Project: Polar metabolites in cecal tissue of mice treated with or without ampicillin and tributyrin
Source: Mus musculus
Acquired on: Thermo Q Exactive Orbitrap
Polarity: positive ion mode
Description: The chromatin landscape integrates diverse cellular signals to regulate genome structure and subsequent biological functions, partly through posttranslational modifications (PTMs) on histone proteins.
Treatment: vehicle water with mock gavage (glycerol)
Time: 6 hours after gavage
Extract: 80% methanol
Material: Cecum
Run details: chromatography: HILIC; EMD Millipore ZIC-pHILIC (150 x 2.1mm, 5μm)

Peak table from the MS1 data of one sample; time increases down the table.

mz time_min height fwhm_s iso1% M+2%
315.158 16.51 7.6e4 29 - -
261.031 16.51 5.8e4 10 - -
232.041 16.51 5.0e4 18 - -
153.033 16.51 4.9e4 68 - -
161.128 16.54 3.8e5 12 8 -
335.074 16.54 6.2e4 16 - -
143.118 16.54 5.7e4 16 - -
126.091 16.54 4.7e4 31 - -
59.061 16.58 6.9e5 747 - -
342.104 16.58 8.9e4 16 - -
213.016 16.58 8.0e4 18 - -
253.008 16.58 7.5e4 19 - -
625.159 16.58 4.4e5 12 27 6
465.079 16.58 6.6e4 14 13 -
683.202 16.58 6.6e4 18 38 14
338.076 16.61 5.2e5 19 10 -
223.075 16.61 4.7e5 19 9 6
112.050 16.61 2.2e5 43 - -
97.028 16.61 1.4e5 19 - -
535.147 16.62 9.2e4 12 16 -
668.077 16.62 4.7e4 16 19 -
639.125 16.65 8.7e4 19 20 -
324.059 16.67 4.3e5 19 12 -
72.982 16.71 1.3e5 21 - -
213.639 16.71 6.3e4 19 - -
346.040 16.71 5.2e4 19 - -
154.086 16.71 4.5e4 173 - -
308.091 16.74 7.8e5 81 - -
303.155 16.74 1.9e5 17 - -
204.087 16.74 1.2e5 19 - -
256.928 16.74 5.2e4 27 - -
192.050 16.77 1.1e5 14 - -
152.071 16.77 1.1e5 123 - -
226.180 16.77 8.7e4 177 - -
447.068 16.78 3.3e5 15 14 3
243.026 16.80 9.2e4 25 - -
109.028 16.80 8.1e4 15 - -
283.019 16.80 7.0e4 31 - -
98.984 16.80 6.6e4 25 - -
247.104 16.80 5.9e4 17 - -
